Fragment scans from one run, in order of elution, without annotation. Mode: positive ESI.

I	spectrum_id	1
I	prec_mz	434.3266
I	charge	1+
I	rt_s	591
mz  I
93.0700  50
112.1121  999
164.1434  38
177.1274  53
240.2688  64
248.2011  21
266.2115  31
284.2946  38
398.3056  111
416.3163  465
434.3277  881
//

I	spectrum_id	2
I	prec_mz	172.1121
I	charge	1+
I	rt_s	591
mz  I
89.0710  16
102.0634  8
109.1012  26
130.0610  161
144.0810  9
148.9771  8
157.0888  323
165.1012  7
172.1122  999
//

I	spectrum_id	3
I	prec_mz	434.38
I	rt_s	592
mz  I
93.0700  45
112.1122  999
164.1434  42
177.1276  50
240.2687  69
248.2013  22
266.2116  29
284.2941  43
398.3056  121
416.3164  474
434.3849  152
//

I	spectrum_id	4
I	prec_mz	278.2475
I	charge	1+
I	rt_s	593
mz  I
81.0701  947
93.0700  287
95.0856  999
107.0856  291
109.1013  545
121.1012  399
123.1168  295
131.0856  196
135.1169  266
147.1169  189
149.1326  266
159.1167  201
163.1482  242
173.1324  291
177.1634  203
243.2108  464
261.2211  759
278.2474  278
//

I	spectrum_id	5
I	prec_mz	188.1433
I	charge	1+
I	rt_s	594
mz  I
106.0652  14
117.0574  9
118.0651  14
130.0649  10
131.0729  8
132.0808  203
144.0808  19
145.0886  34
146.0965  189
158.0963  29
159.1043  28
160.1123  31
173.0836  29
173.1197  16
188.1434  999
//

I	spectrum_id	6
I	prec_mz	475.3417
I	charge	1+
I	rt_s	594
mz  I
81.0700  451
93.0700  337
95.0855  407
107.0856  505
109.1012  999
113.0961  520
119.0856  378
121.1011  402
123.1168  345
127.1117  523
133.1012  365
135.1167  442
147.1168  287
159.1168  473
173.1324  257
223.1329  820
277.1794  527
457.3312  276
//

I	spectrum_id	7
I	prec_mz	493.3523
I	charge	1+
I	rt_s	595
mz  I
81.0701  346
93.0699  237
95.0855  233
107.0856  280
109.1013  752
113.0961  296
121.1012  334
123.1168  396
127.1119  247
133.1011  206
135.1167  220
159.1169  317
177.1275  294
223.1331  342
241.1434  999
243.2108  208
279.2319  216
475.3419  279
//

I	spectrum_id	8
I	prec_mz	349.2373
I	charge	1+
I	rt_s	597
mz  I
81.0701  122
93.0702  92
95.0856  144
105.0702  96
107.0854  121
109.0649  155
109.1014  100
119.0856  133
121.1011  85
124.0881  97
133.1013  133
159.1172  90
161.0960  93
189.1270  100
285.1833  139
317.2111  109
331.2260  117
349.2360  999
//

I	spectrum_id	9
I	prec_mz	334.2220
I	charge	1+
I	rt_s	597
mz  I
83.0494  86
83.0859  64
97.0651  77
97.1013  221
101.0597  111
107.0857  34
111.0441  999
115.0754  482
125.0962  439
129.0546  268
143.0703  690
147.0655  70
157.1225  394
161.0809  492
253.1432  84
267.1591  116
303.1793  223
317.1964  51
//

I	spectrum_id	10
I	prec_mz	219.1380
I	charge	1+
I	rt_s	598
mz  I
81.0700  62
82.9449  170
89.0600  90
93.0700  52
105.0697  100
107.0856  43
119.0854  106
131.0855  102
133.1011  46
135.0802  134
145.1012  212
159.1172  275
161.1322  101
163.0754  999
173.1326  128
201.1278  108
201.1636  103
219.1389  800
//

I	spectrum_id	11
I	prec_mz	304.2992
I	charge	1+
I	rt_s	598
mz  I
91.0542  427
212.2372  256
304.2992  999
//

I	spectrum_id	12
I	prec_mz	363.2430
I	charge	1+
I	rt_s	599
mz  I
90.9766  27
160.1122  293
188.1070  300
289.1693  26
307.1799  999
363.2457  422
//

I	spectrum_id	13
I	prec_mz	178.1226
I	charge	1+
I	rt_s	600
mz  I
91.0543  123
119.0492  411
178.1226  999
//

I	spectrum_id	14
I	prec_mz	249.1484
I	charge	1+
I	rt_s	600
mz  I
105.0699  31
107.0856  25
119.0856  59
133.1010  60
136.0882  21
147.0806  22
147.1169  44
149.0962  47
157.1014  34
160.0886  27
161.0959  48
161.1329  24
171.1170  35
175.1118  999
189.1274  390
217.1226  81
249.1485  705
//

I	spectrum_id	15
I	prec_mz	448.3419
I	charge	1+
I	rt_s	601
mz  I
107.0856  36
112.1121  999
164.1434  32
191.1433  26
266.2113  32
412.3213  138
430.3316  526
448.3424  954
//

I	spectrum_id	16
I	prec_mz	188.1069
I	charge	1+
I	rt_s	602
mz  I
118.0652  106
130.0657  20
132.0808  31
145.0888  125
146.0966  23
160.1122  999
173.0837  134
188.1064  197
//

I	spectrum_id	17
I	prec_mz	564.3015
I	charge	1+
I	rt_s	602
mz  I
83.0493  34
111.0441  272
115.0754  75
129.0546  50
143.0703  103
161.0809  35
169.0861  64
201.1121  999
227.1278  32
387.2017  225
//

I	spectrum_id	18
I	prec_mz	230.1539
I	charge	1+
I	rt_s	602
mz  I
118.0652  35
148.0871  30
159.1045  23
160.1122  241
187.1355  29
189.1134  29
202.1590  999
230.1559  120
//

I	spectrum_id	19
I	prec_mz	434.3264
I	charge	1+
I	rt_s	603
mz  I
93.0700  39
112.1121  999
164.1436  28
177.1274  34
398.3054  72
416.3163  330
434.3271  718
//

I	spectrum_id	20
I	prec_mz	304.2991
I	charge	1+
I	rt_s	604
mz  I
91.0544  406
212.2375  247
304.2996  999
//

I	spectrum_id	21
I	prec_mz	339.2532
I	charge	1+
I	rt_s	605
mz  I
81.0701  190
93.0700  159
95.0858  240
105.0700  171
107.0856  228
109.0646  203
109.1014  152
119.0856  130
131.0858  131
133.1011  189
145.1013  135
147.1167  148
165.1276  268
261.2216  169
289.2156  801
307.1902  129
307.2257  162
321.2426  999
//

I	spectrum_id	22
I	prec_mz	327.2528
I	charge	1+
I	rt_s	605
mz  I
81.0701  406
85.1014  655
93.0700  342
95.0857  582
107.0855  222
109.1014  232
113.0962  949
121.1014  700
139.1119  591
147.1172  310
149.0962  309
155.1069  246
165.1280  239
183.1383  279
217.1434  222
277.2161  999
295.2257  287
309.2419  503
//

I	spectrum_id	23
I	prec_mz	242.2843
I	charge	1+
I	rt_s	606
mz  I
85.1014  127
88.0759  6
191.0497  41
200.2010  30
201.2044  150
206.0732  35
242.2845  999
//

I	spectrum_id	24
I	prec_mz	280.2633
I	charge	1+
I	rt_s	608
mz  I
81.0702  819
83.0858  516
93.0702  231
95.0857  999
97.1013  395
107.0855  215
109.1013  630
119.0856  225
121.1013  293
123.1169  355
133.1014  344
147.1169  245
149.0235  306
150.0268  291
161.1330  257
245.2266  738
263.2369  653
280.2628  493
//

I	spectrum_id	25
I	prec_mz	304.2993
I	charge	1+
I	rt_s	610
mz  I
91.0544  420
130.0653  64
131.0687  52
212.2376  265
304.2997  999
//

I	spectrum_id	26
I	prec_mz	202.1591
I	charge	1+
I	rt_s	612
mz  I
132.0812  101
144.0809  12
146.0964  165
158.0966  25
159.1041  24
160.1122  186
172.1123  12
173.1212  13
202.1592  999
//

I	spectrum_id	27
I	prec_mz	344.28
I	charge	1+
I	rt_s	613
mz  I
81.0701  107
83.0858  154
93.0700  130
97.1014  519
99.0806  481
107.0857  340
125.0963  841
135.0806  245
135.1171  104
151.1120  189
153.0913  252
161.1326  135
163.1122  100
203.1280  999
259.2061  167
277.2162  813
291.2317  214
309.2421  300
//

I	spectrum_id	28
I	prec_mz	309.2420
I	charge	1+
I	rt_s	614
mz  I
79.0545  251
81.0702  403
93.0700  449
95.0856  312
97.1013  232
99.0806  330
105.0700  207
107.0857  359
109.1013  345
121.1014  301
125.0964  301
133.1013  284
135.1169  330
147.1171  247
151.1119  291
161.1327  220
259.2057  197
277.2160  999
//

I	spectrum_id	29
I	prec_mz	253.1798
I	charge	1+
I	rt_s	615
mz  I
81.0702  480
93.0701  382
95.0857  503
105.0700  461
107.0858  375
109.1013  527
119.0857  550
133.1012  477
137.0963  317
147.0805  525
161.1326  999
165.0912  469
175.1483  303
193.1586  327
203.1435  600
221.1541  833
238.0227  312
253.1794  784
//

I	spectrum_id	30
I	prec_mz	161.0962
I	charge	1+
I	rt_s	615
mz  I
91.0543  44
105.0700  114
119.0858  97
133.0650  878
133.1010  93
146.1045  41
161.0963  999
//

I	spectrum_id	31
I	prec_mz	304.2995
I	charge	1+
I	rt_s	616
mz  I
91.0544  424
212.2375  232
304.2996  999
//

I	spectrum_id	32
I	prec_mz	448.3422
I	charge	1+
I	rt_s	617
mz  I
95.0855  25
107.0857  37
112.1122  999
164.1438  31
191.1429  32
266.2121  29
412.3220  111
430.3321  488
448.3427  914
//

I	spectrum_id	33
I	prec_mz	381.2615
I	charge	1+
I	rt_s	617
mz  I
93.0700  20
95.0857  20
107.0858  21
109.1014  19
113.0166  25
129.0480  388
131.0275  69
133.1016  22
135.1172  21
145.0429  463
147.0218  20
149.0966  22
307.1524  24
345.2056  19
347.2874  69
363.3196  204
365.2989  103
381.2618  999
//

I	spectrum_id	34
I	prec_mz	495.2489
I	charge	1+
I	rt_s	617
mz  I
75.0444  28
275.1181  22
329.1656  26
373.1553  48
377.1510  117
389.1874  21
405.1796  30
409.1747  121
431.1993  57
435.2253  48
463.2229  999
//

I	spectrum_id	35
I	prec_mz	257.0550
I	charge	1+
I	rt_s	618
mz  I
119.0740  23
120.0765  47
176.1393  49
199.9894  494
200.9928  999
257.0553  646
//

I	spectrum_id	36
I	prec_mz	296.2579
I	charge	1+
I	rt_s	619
mz  I
79.0545  121
81.0702  358
83.0858  226
93.0701  232
95.0857  376
107.0857  273
109.1013  297
121.1013  261
123.1170  156
135.1169  351
149.1327  113
153.1277  657
233.2266  193
243.2110  163
251.2370  100
261.2213  307
279.2318  999
296.2583  292
//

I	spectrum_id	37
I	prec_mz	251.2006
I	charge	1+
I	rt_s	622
mz  I
81.0701  55
93.0700  85
95.0856  111
105.0700  137
107.0856  97
119.0858  101
121.1012  86
131.0859  64
133.1011  76
145.1013  392
149.1327  75
159.1171  366
161.1327  576
173.1325  138
201.1639  999
219.1746  161
233.1901  66
251.2011  86
//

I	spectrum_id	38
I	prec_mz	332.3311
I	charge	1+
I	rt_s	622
mz  I
91.0544  377
119.0857  81
212.2376  11
240.2689  235
332.3313  999
//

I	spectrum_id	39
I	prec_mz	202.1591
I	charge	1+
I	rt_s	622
mz  I
106.0653  20
117.0570  7
118.0653  24
120.0806  8
131.0734  12
132.0809  55
144.0810  29
145.0883  10
145.1012  9
146.0963  313
158.0965  51
159.1041  19
160.1118  148
172.1119  9
173.1196  17
202.1588  999
//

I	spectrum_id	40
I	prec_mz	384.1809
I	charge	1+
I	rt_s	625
mz  I
166.0991  999
175.1305  36
190.0860  42
202.0861  182
203.0934  41
218.0820  84
343.1852  33
343.2230  51
369.1585  115
384.1788  550
//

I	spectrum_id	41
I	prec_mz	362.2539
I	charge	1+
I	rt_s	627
mz  I
83.0494  113
97.0650  110
101.0599  198
111.0442  999
115.0755  374
129.0547  385
135.1170  186
143.0705  574
147.0654  109
153.1276  362
161.0811  446
185.1538  252
203.1643  41
281.1746  153
295.1901  81
299.1850  70
313.2010  74
331.2116  191
//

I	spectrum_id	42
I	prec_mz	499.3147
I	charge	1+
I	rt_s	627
mz  I
90.9769  250
101.0711  999
158.9643  220
199.0734  49
226.9517  270
299.1603  43
//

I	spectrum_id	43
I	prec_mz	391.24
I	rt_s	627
mz  I
81.0702  35
83.0860  23
95.0857  65
107.0856  37
109.1017  34
121.0638  21
121.1016  22
133.1018  26
149.0236  999
158.0971  45
167.0345  117
186.1285  24
190.1231  219
218.1186  98
317.2083  64
327.1938  76
331.1834  38
359.2196  185
//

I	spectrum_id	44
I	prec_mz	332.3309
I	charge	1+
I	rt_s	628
mz  I
91.0544  379
119.0857  77
129.0546  9
149.0596  8
212.2372  11
240.2688  239
332.3313  999
//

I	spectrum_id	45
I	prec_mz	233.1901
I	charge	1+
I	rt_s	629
mz  I
95.0859  30
105.0701  15
113.0963  51
119.0857  31
121.1011  12
124.0871  18
133.1013  17
145.1012  12
147.1173  10
159.1170  22
173.1328  14
175.1481  12
177.1273  29
189.1635  11
191.1432  134
215.1807  21
217.1592  104
233.1903  999
//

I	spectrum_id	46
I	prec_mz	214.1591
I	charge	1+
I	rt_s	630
mz  I
83.0858  154
106.0653  64
120.0809  36
121.1013  35
130.0653  30
132.0809  47
144.0809  114
145.0888  38
146.0966  62
158.0967  999
172.1123  52
185.1199  21
214.1595  324
//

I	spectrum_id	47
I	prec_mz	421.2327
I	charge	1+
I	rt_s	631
mz  I
80.9481  52
90.9768  52
141.0880  11
146.9820  323
158.9636  39
202.1508  25
203.0448  46
216.9239  46
221.0555  105
226.9513  22
321.1438  272
331.2243  112
349.2355  309
353.2665  12
385.2119  133
389.2234  87
406.2195  41
421.2317  999
//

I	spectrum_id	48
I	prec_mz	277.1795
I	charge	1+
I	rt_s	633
mz  I
97.0651  38
105.0699  37
119.0857  47
133.1012  43
135.0806  45
143.0854  30
147.0809  63
157.1018  29
161.0964  424
175.1124  35
179.1071  66
185.1330  41
189.0910  30
203.1434  741
217.1593  161
221.1177  330
245.1541  69
277.1798  999
//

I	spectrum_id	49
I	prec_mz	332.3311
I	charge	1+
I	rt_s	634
mz  I
91.0544  387
95.0856  10
109.1012  10
119.0858  81
149.0597  19
212.2375  9
240.2690  223
246.2303  10
332.3315  999
//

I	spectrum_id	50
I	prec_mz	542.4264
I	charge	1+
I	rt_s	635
mz  I
85.1014  183
87.0442  44
89.0599  999
97.1015  29
99.1168  21
117.0911  53
133.0861  577
155.1798  32
177.1125  190
221.1386  38
243.2320  58
283.1753  27
287.2578  41
327.2020  22
371.2282  93
447.3486  32
525.4012  70
//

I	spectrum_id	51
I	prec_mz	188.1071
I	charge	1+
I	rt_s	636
mz  I
118.0651  115
145.0886  102
160.1121  999
188.1068  89
//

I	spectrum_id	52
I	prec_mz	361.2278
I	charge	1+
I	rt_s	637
mz  I
118.0652  22
145.0887  21
146.0965  21
160.1123  738
188.1071  999
331.1803  33
346.2008  56
361.2279  515
//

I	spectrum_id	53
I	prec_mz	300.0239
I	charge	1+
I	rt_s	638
mz  I
131.0732  33
158.0967  620
173.1201  999
300.0241  608
//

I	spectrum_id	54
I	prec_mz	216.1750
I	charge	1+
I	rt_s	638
mz  I
106.0652  13
118.0652  76
131.0730  14
132.0808  28
145.0888  25
146.0968  32
158.0968  72
160.1124  641
174.1279  130
216.1751  999
//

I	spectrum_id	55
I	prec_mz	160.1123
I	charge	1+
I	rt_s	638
mz  I
100.0764  30
113.9645  26
118.0658  106
132.0813  26
144.0814  27
145.0888  269
160.1123  999
//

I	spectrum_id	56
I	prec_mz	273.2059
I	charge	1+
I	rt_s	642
mz  I
81.0702  299
83.0858  206
93.0701  111
95.0857  260
97.0650  128
97.1014  162
107.0856  275
111.0443  163
115.0756  129
121.1013  209
131.0858  100
143.0706  144
161.0813  117
163.1484  765
173.1328  392
181.1590  531
213.1852  100
259.1906  999
//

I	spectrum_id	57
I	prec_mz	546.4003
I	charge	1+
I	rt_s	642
mz  I
85.1014  207
87.0443  129
89.0599  999
121.0650  382
133.0860  681
135.0809  37
147.0807  92
149.0965  34
165.0914  247
177.1123  194
177.1267  40
209.1176  100
247.2058  243
291.2317  409
335.2582  126
403.2329  208
529.3736  281
546.3953  54
//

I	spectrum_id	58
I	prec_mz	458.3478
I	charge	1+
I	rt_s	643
mz  I
85.1013  214
89.0598  774
93.0701  93
121.0649  719
133.0861  593
147.0811  86
149.0962  46
165.0911  533
177.1123  100
209.1175  225
227.1281  57
247.2057  188
291.2320  212
315.1802  999
357.1478  58
428.1698  45
441.3212  268
447.3481  44
//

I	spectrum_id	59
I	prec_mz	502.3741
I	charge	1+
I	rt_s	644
mz  I
85.1015  167
87.0441  76
89.0599  999
93.0700  46
121.0650  466
133.0861  582
147.0807  70
149.0957  58
163.1125  67
165.0912  428
177.1130  231
209.1176  158
247.2064  177
291.2312  318
335.2561  45
357.1479  46
359.2068  492
485.3484  324
//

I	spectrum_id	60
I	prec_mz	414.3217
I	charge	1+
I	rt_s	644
mz  I
85.1014  244
89.0599  470
93.0701  106
95.0856  42
107.0857  45
121.0649  633
133.0861  217
147.0807  72
165.0913  432
177.1129  60
209.1169  115
247.2058  44
251.1796  55
271.1541  999
291.2321  67
344.1842  40
346.2418  41
397.2957  107
//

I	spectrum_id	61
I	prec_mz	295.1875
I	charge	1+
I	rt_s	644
mz  I
90.9768  999
95.0857  65
98.9843  159
107.0858  23
109.1015  43
123.1174  22
127.0156  90
158.9644  496
226.9519  156
263.1423  61
295.1897  411
//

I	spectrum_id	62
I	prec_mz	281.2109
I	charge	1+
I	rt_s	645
mz  I
81.0702  535
93.0701  467
95.0856  539
105.0700  357
107.0856  413
109.1014  270
119.0857  430
121.1013  322
133.1014  467
139.0756  263
147.0806  339
147.1170  384
161.0964  382
189.1639  774
213.1638  248
231.1746  386
249.1849  999
281.2115  572
//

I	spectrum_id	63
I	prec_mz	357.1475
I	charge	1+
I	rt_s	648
mz  I
316.1939  29
327.1493  999
339.2292  35
342.1733  326
357.1477  405
//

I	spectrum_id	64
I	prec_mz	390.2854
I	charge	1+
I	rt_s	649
mz  I
83.0494  124
97.0649  84
101.0598  164
111.0442  999
115.0755  439
129.0547  409
139.1119  89
143.0705  663
147.0656  101
161.0811  593
163.1483  179
171.1380  85
181.1590  166
213.1851  170
309.2058  95
327.2163  58
341.2330  63
359.2434  114
//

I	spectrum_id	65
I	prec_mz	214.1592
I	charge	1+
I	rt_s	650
mz  I
100.1124  28
131.9300  9
144.0815  16
145.0884  9
149.9406  25
152.0965  9
157.0891  9
158.0967  89
169.1697  8
171.1042  57
172.1123  93
173.1201  255
184.1121  70
185.1201  8
196.1336  21
198.1284  24
199.1357  111
214.1596  999
//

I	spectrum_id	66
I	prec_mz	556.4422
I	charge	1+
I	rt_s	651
mz  I
85.1014  175
87.0442  88
89.0599  999
97.1014  35
99.1170  21
111.1169  30
113.1325  21
117.0912  64
133.0861  586
169.1950  32
177.1124  206
213.2213  23
221.1386  38
257.2477  83
301.2738  46
371.2279  80
447.3468  32
539.4161  110
//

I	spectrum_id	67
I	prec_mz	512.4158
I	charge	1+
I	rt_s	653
mz  I
85.1014  177
87.0444  28
89.0599  999
97.1014  39
99.1170  32
111.1165  36
117.0911  45
133.0861  599
169.1957  23
177.1124  178
221.1375  36
239.1490  21
257.2476  51
283.1767  25
301.2738  41
327.2012  127
447.3463  34
495.3889  157
//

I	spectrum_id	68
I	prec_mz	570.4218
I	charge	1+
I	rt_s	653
mz  I
85.1014  224
87.0444  56
89.0599  999
97.1013  33
99.1169  41
117.0909  62
133.0861  634
177.1125  193
205.1067  72
221.1388  53
243.2321  32
287.2576  33
327.2014  40
371.2279  168
447.3466  38
525.3995  41
553.4303  52
570.4223  88
//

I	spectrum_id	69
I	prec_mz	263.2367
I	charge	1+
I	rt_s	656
mz  I
79.0545  91
81.0701  561
93.0700  141
95.0856  590
107.0856  107
109.1013  411
121.1013  161
123.1170  211
133.1014  145
135.1170  124
137.1326  133
147.1169  133
149.1326  87
161.1327  110
163.1483  107
165.1640  105
245.2266  350
263.2368  999
//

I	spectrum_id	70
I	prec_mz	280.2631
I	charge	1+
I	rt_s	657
mz  I
81.0701  787
83.0858  511
93.0700  203
95.0857  837
97.1013  354
109.1013  592
119.0856  201
121.1013  280
123.1169  345
133.1013  296
135.1169  252
147.1170  250
149.1327  199
161.1327  246
163.1484  198
245.2265  861
263.2370  999
280.2633  774
//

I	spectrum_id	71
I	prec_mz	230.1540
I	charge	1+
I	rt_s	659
mz  I
118.0652  32
144.0809  21
158.0966  22
159.1045  23
160.1123  237
174.1278  21
187.1357  36
202.1591  999
230.1557  168
//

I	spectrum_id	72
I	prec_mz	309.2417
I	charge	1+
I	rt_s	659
mz  I
79.0545  147
81.0337  122
81.0701  226
93.0700  268
95.0492  231
95.0856  133
105.0699  153
107.0856  249
109.1013  122
125.0962  200
133.1012  162
135.1170  121
147.1169  142
149.1326  119
151.1119  361
161.1327  200
241.1951  111
277.2160  999
//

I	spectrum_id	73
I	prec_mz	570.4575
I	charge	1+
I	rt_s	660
mz  I
85.1013  160
87.0443  54
89.0599  999
117.0911  20
133.0861  698
177.1122  235
183.2113  50
221.1384  57
283.1754  21
371.2281  179
447.3492  43
553.4332  70
//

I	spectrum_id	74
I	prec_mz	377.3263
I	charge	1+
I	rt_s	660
mz  I
85.1013  214
89.0599  999
92.0631  21
100.0756  34
107.0705  39
109.1019  21
121.1015  22
133.0860  500
149.0236  47
151.0965  100
156.1380  167
177.1123  90
195.1228  503
218.0386  21
297.2400  125
//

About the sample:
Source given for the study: environmental samples
Mass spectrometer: Q Exactive
Extract: PPL solid phase extraction
Material: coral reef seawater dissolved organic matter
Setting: coral reef
Study: Coral Reef DOM - HRAMP
Keywords: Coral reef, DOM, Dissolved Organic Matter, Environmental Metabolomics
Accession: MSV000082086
